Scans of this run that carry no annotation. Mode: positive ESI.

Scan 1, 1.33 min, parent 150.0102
strong (>30%): 134.0966 135.1036
medium (5-30%): 106.0107 106.0681 109.0901 110.9794 116.9298 123.0951 124.0154 136.1076 137.1055

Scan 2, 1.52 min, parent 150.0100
strong (>30%): 135.1057
medium (5-30%): 103.0563 108.9905 110.0066 123.1241 124.0733 128.0214 128.9551 134.0953
weak (<5%): 121.0854 136.1101

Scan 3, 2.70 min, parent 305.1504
strong (>30%): 134.9447 143.1174 144.9230 144.9758 147.9068 152.9423 153.9111 167.0360 191.8828 192.9401 196.8577 216.9247 221.0124 222.9308 223.1002 234.9297 244.9171 245.8898

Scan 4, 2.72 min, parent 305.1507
strong (>30%): 99.9824 128.8742 135.0096 145.0190 151.1558 163.0273 190.0513 194.9553 221.8714 225.0966 233.8634 234.9360 239.0968 250.9529 269.8989 275.1953 300.9315 303.1520

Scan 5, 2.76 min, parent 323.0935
strong (>30%): 145.0182 163.0253 189.0427 207.0518 233.0657 277.0959
medium (5-30%): 100.9880 118.9988 121.1009 149.0079 164.9030 181.0435 207.0808 233.1093 251.0827 266.9164 298.9256 303.1350

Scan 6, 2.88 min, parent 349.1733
strong (>30%): 135.0049 149.0587 198.9884 209.8977 217.9225 221.8949 236.9197 259.8708 259.9735 260.0441 273.8266 281.9012 283.9901 305.1579 323.9159 327.2161 329.8639 343.2039

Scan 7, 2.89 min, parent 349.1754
strong (>30%): 140.8903 147.9188 170.9477 193.9198 212.0686 227.9147 233.0724 237.1156 248.8696 248.9167 251.9402 264.9062 274.1789 282.9612 288.1167 290.8697 301.2003 315.0441

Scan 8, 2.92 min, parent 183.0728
strong (>30%): 101.9491
medium (5-30%): 95.0281 98.0985 98.9665 103.0097 116.9298 119.9578 120.9472 124.0132 126.0420 126.9706 131.0063 137.9691 141.0248 143.9535 145.0162 154.0737 172.9596

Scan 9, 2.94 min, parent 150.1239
strong (>30%): 134.0969 135.1045
medium (5-30%): 105.0519 106.0661 106.8609 107.0708 109.0822 120.0801 122.0927 122.9474 130.0402 134.9400 136.1059 150.1261
weak (<5%): 136.9449 148.1028

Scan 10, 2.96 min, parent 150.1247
strong (>30%): 134.0981 135.1043
medium (5-30%): 47.0688 91.0548 107.0855 119.0705 120.0801 136.1104 150.1261
weak (<5%): 134.1468

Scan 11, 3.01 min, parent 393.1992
strong (>30%): 115.0887 130.9976 149.0213 217.0803 229.9748 235.0427 240.9437 252.9532 255.8920 270.8217 285.1755 297.0256 300.0827 309.1484 325.9251 328.9178 340.9588 343.9863

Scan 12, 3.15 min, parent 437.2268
strong (>30%): 118.0019 219.9040 237.0726 240.1222 249.1522 271.8834 300.8825 310.3843 316.9157 321.1063 334.8851 342.0242 343.2736 358.1890 363.8802 433.1265

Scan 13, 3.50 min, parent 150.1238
strong (>30%): 134.0966 135.1039 136.1060
medium (5-30%): 90.1001 106.0663 107.0792 108.0762 119.0834 120.0801 121.0855 135.9547 137.1082 141.0181 148.1151 150.1277

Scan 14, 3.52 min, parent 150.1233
strong (>30%): 120.0821 134.0961 135.1039
medium (5-30%): 76.9503 91.9285 108.9054 116.9344 121.0899 136.1033 136.9823 138.0840 148.1115 150.1272
weak (<5%): 108.0869

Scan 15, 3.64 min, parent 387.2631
strong (>30%): 205.1306
medium (5-30%): 139.0378 160.9859 178.1207 199.1266 203.0381 206.1353 227.1770 230.9119 232.0959 263.8748 271.1302 310.1927 318.8896 341.1727 348.0556 361.8761 367.2225

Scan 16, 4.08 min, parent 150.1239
strong (>30%): 134.0955 135.1034
medium (5-30%): 90.9767 94.0625 106.0046 106.0644 115.0501 117.0569 120.0822 148.1124 150.1268
weak (<5%): 95.0689 116.9363 135.9034 136.1054

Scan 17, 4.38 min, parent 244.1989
strong (>30%): 95.0846 97.0058 101.9514 112.9910 114.9542 136.0893 140.9968 149.0126 158.0937 159.1022 162.9205 166.9384 172.1145 173.1171 180.9469 214.1636 228.1780 229.1937

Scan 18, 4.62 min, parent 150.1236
strong (>30%): 134.0953 135.1032
medium (5-30%): 74.1034 94.0626 105.0561 106.0068 106.0621 107.0723 107.0863 115.0554 117.0678 119.0703 120.0809 121.0826 136.1070 148.1077
weak (<5%): 122.0971 133.0877

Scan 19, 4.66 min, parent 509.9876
strong (>30%): 173.0751 233.1120 238.1251 299.1041 322.1238 404.0543 425.2642 448.0862 448.8195 449.3171 449.7982 456.2542 457.2574 461.2540 474.2658 475.2614 507.2170 507.2827

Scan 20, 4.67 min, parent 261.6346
strong (>30%): 91.0547 109.0987 119.0899 141.0772 149.0612 151.1142 160.9982 163.0832 180.0726 183.0950 189.1277 199.0868 205.0304 211.1453 225.1622 244.1299 253.1392 254.0742

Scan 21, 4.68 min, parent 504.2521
strong (>30%): 149.0175 187.1198 207.1762 287.1011 303.8384 350.8861 363.1409 391.3465 411.2231 413.9841 431.5299 461.7546 479.7560 486.2501 487.2495 488.3028 497.2224 502.4743

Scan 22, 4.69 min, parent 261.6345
strong (>30%): 107.0832 119.0834 149.1365 159.1172 171.0233 180.9465 190.9164 197.1007 204.1223 214.0558 221.1189 223.0675 232.0710 234.9327 235.1310 244.1337 255.9587 259.0374

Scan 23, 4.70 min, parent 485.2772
strong (>30%): 412.2841 430.2913
medium (5-30%): 107.9665 111.1160 158.0746 209.1444 232.2408 254.1343 258.1029 265.1818 319.2333 337.2539 350.8896 403.2067 411.0775 423.9069 448.3218 483.2144

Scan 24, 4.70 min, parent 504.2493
strong (>30%): 140.1426 158.9616 189.1276 233.9424 262.0893 281.1866 294.9265 328.9103 334.1284 343.2740 407.2491 438.7992 447.2399 451.2557 460.2630 463.4194 486.2482 502.4523

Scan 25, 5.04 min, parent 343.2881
strong (>30%): 240.2304
medium (5-30%): 109.0655 109.1033 123.1176 134.9473 182.9955 183.1706 184.1820 190.9661 195.9961 211.9212 217.9933 233.9274 241.2339 241.8003 265.1530 301.1146
weak (<5%): 241.8932

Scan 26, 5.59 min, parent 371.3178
strong (>30%): 268.2641 269.2709
medium (5-30%): 111.0068 129.0209 131.0043 149.1315 175.1154 193.9144 211.1946 218.9195 240.8476 241.1628 248.9419 251.1953 253.0598 259.1269 263.1147 313.2025

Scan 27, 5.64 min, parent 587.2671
strong (>30%): 173.0787 437.1939 438.1940
medium (5-30%): 174.0783 241.0394 304.9182 350.8935 379.1978 407.2533 434.8640 436.2018 437.4788 439.2164 440.3975 441.2918 455.1538 498.0970 517.1396

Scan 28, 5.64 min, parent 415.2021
strong (>30%): 119.0852 135.0790
medium (5-30%): 58.0715 91.0528 93.0616 107.0844 107.9645 111.0552 117.0678 120.0891 133.0626 137.0895 158.9316 188.9198 223.1657 223.9156 284.9973 353.8523

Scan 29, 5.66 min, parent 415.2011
strong (>30%): 119.0848
medium (5-30%): 98.9799 108.0886 111.0425 120.0865 129.0571 133.0648 135.0806 136.0800 159.0394 222.9130 230.8840 240.9126 250.1524 256.0287 317.2028 325.2964 385.2089

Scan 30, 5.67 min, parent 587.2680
strong (>30%): 173.0781 437.1906 438.1999
medium (5-30%): 172.0964 174.0873 189.1605 220.9325 226.9514 277.1729 298.8873 306.2053 409.1469 412.8832 437.9866 439.2203 442.7770 458.0155 531.2234

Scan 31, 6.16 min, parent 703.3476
strong (>30%): 437.1927 438.2021
medium (5-30%): 218.9196 220.9236 226.9555 252.1268 261.1364 288.9350 289.1549 321.1530 369.2188 435.1738 435.3374 437.8908 439.2722 545.2828 587.9547 615.3538

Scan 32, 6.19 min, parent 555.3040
strong (>30%): 233.0901 289.1551 290.1520
medium (5-30%): 177.0236 177.0457 195.1020 205.0783 235.0939 282.9040 291.1851 307.1571 308.8956 350.8926 368.8893 388.9514 402.0518 486.2850 527.2711

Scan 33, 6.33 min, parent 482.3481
strong (>30%): 104.1074 124.9959 184.0733
medium (5-30%): 104.0487 105.1092 113.1433 132.1068 166.0574 185.0849 251.2016 302.9333 305.0883 321.2492 352.1283 367.2747 400.2388 408.8625 464.3498

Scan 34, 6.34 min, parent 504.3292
strong (>30%): 445.2698
medium (5-30%): 104.1095 149.0198 223.0912 264.9775 274.9407 308.0642 311.2582 334.8963 357.8203 359.1881 389.2504 400.8362 424.1813 431.2815 439.1660 446.2688 456.1985

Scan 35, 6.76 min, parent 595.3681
strong (>30%): 184.0790 236.9165 292.8757 301.1347 308.9100 319.2226 324.9122 333.2556 362.9394 370.8609 376.8872 392.2165 394.8680 423.3290 467.8897 484.2689 509.2716 591.2253

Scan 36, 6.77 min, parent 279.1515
strong (>30%): 149.0248 150.0283
medium (5-30%): 121.0265 149.1242 155.0612 163.0042 194.9355 277.1660

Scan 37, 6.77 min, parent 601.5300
strong (>30%): 332.2355 333.2368 334.2343
medium (5-30%): 162.0172 174.9601 194.9355 195.9344 217.0799 240.1130 284.2013 332.2971 335.1307 335.2359 337.0996 371.9310 386.8040 395.2336 532.3704

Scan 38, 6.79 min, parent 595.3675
strong (>30%): 139.0726 160.7961 171.0676 229.0490 232.9298 266.0154 294.1956 304.9146 331.1809 338.9184 341.1460 386.9374 391.1927 402.8391 460.8567 465.8733 478.9583 536.4425

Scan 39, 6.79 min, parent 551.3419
strong (>30%): 104.1076 127.1133 133.0579 173.0830 176.0544 235.9924 262.9212 271.3130 321.2137 368.9168 374.9581 376.3352 379.2403 423.3048 473.3517 483.3106 492.8296 502.8340

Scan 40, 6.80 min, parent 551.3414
strong (>30%): 90.9751 140.1404 158.9669 173.0754 181.0810 265.9736 271.3167 274.9050 330.9062 354.9130 363.2247 377.2359 411.1145 412.8596 418.8825 435.3091 481.2725 515.3993

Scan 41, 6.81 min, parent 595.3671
strong (>30%): 220.9417 226.9548 236.9262 249.1057 295.1834 302.1412 319.2411 353.9314 354.2459 382.1454 414.8232 505.3460 553.1473 565.1808 581.3389 592.2875 592.3940 592.8204

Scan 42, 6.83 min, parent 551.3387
strong (>30%): 199.0890 256.1937 270.9157 283.9122 295.1581 302.1364 302.7214 309.1508 321.0880 329.2235 339.2362 347.2929 382.1282 392.8624 401.2258 459.2332 487.0881 549.3834

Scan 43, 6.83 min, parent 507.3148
strong (>30%): 104.1012 156.0787 158.9599 173.0799 178.9573 184.0713 220.9336 236.9221 268.8983 305.1258 337.1281 381.1795 392.1172 403.1816 412.0292 459.8817 505.2812 505.3438

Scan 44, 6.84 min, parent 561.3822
strong (>30%): 200.9467 220.9286 257.0928 281.1758 333.2373 335.1796 370.8334 370.9944 401.2338 411.2822 417.2530 437.2984 450.8275 501.3209 503.3504 515.2931 559.2614 559.3455

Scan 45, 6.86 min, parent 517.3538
strong (>30%): 107.9662 214.9208 216.9299 226.9237 245.1531 249.8716 277.1753 292.9057 295.9366 320.1542 339.1518 355.0425 362.1428 388.8411 412.2189 471.1531 514.3762 515.3200

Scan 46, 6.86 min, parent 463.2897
strong (>30%): 156.0761 175.9482 177.1117 186.0876 188.9163 194.9295 234.9350 243.9455 281.1623 293.2464 308.8987 323.1810 328.1589 333.2766 337.1532 347.2631 393.1976 461.2868

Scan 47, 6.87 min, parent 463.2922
strong (>30%): 107.9688 109.1029 179.9632 204.1481 239.1031 242.9220 265.1433 288.9997 289.8733 298.8740 308.3058 383.1420 405.3001 410.2110 416.8605 417.1775 421.0073 461.2163

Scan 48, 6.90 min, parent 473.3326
strong (>30%): 111.0761 121.1007 129.9835 139.0045 200.9613 213.0668 222.9426 239.1642 280.8895 318.8708 344.8834 360.8232 374.3147 375.1353 387.1526 389.3486 454.1859 471.2625

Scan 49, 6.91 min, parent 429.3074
strong (>30%): 60.0121 98.9878 150.1297 158.9638 169.0509 226.9454 236.8982 295.0973 295.9629 311.2896 311.3144 312.3031 345.8784 362.8562 367.2061 384.1939 389.2858
medium (5-30%): 304.9840

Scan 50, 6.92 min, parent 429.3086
strong (>30%): 107.0087 140.9585 158.9585 203.0651 210.9565 248.8972 262.0400 268.9112 276.7578 311.2894 324.8252 343.1529 361.2229 371.2854 422.7957 423.1599 423.1968

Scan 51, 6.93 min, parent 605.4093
strong (>30%): 104.1093 128.9527 200.9523 226.9416 256.1106 262.9299 332.8369 337.1242 340.1566 374.1787 377.8643 386.8303 434.8626 499.8688 521.2779 535.2474 546.3735 603.4133

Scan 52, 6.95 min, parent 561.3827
strong (>30%): 146.9907 156.0790 158.9690 218.1221 232.9204 238.9518 288.9243 289.9132 314.8497 324.8906 331.1226 331.2168 371.1790 387.2972 453.1639 461.2664 499.3008 517.8362

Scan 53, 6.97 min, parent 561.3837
strong (>30%): 107.9685 173.0882 220.9294 222.0431 226.9453 254.9026 274.1394 295.1451 305.1334 310.1426 310.9422 353.8595 358.8412 405.2953 423.2636 448.8952 496.3303 499.1009

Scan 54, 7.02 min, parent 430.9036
strong (>30%): 429.3156
medium (5-30%): 144.0640 158.9639 226.9475 227.0320 293.1753 311.2894 313.1321 321.0955 326.9348 345.1491 363.2008 389.2617 409.2147 429.2292 429.3859
weak (<5%): 378.7244 415.1786

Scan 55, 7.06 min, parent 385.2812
strong (>30%): 109.0676 160.9277 173.0807 188.9227 224.9057 287.3342 313.1860 315.1403 323.9416 341.2018
medium (5-30%): 323.1612

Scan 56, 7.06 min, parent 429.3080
strong (>30%): 123.0448 132.9824 157.1005 158.9587 223.1333 282.3229 283.1260 292.8799 301.1665 311.2899 325.2324 368.2946 376.0850 388.2075 391.1816 410.4571 426.0740

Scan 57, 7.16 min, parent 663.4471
strong (>30%): 226.9509 257.9105 258.9182 278.8912 291.9122 321.1737 336.9236 349.1648 366.8851 376.9098 406.2527 415.8517 444.8849 460.8718 511.3299 528.8533 586.8149 628.0757

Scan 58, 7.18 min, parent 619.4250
strong (>30%): 619.4342
medium (5-30%): 163.9845 200.9590 270.9171 278.9225 280.8952 288.9232 293.1731 365.0860 401.2239 408.8662 410.8849 428.8517 448.4076 557.3262 573.7871 595.1199 603.6810

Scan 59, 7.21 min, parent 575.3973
strong (>30%): 200.9621 220.9333 236.9311 239.9322 242.9194 263.1675 288.9225 299.1328 301.9551 311.1963 349.1707 399.1621 422.8315 493.2247 513.3511 519.3796 529.4013 571.0927

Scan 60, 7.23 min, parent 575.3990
strong (>30%): 140.1452 153.0608 158.9620 174.9527 216.9486 232.9272 236.9233 249.1404 262.9056 263.0864 288.9324 289.1353 324.8343 345.1320 362.8798 365.1391 411.1793 454.8489

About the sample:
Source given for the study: Scleractinia
Mass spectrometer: maXis
Preparation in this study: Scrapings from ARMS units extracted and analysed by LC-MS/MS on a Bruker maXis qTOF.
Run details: setting: coral reef with pH gradient, Papua New Guinea; method: maXis qTOF LC-MS; material: ARMS unit scrapings
Study: Papua New Guinea pH gradient ARMS
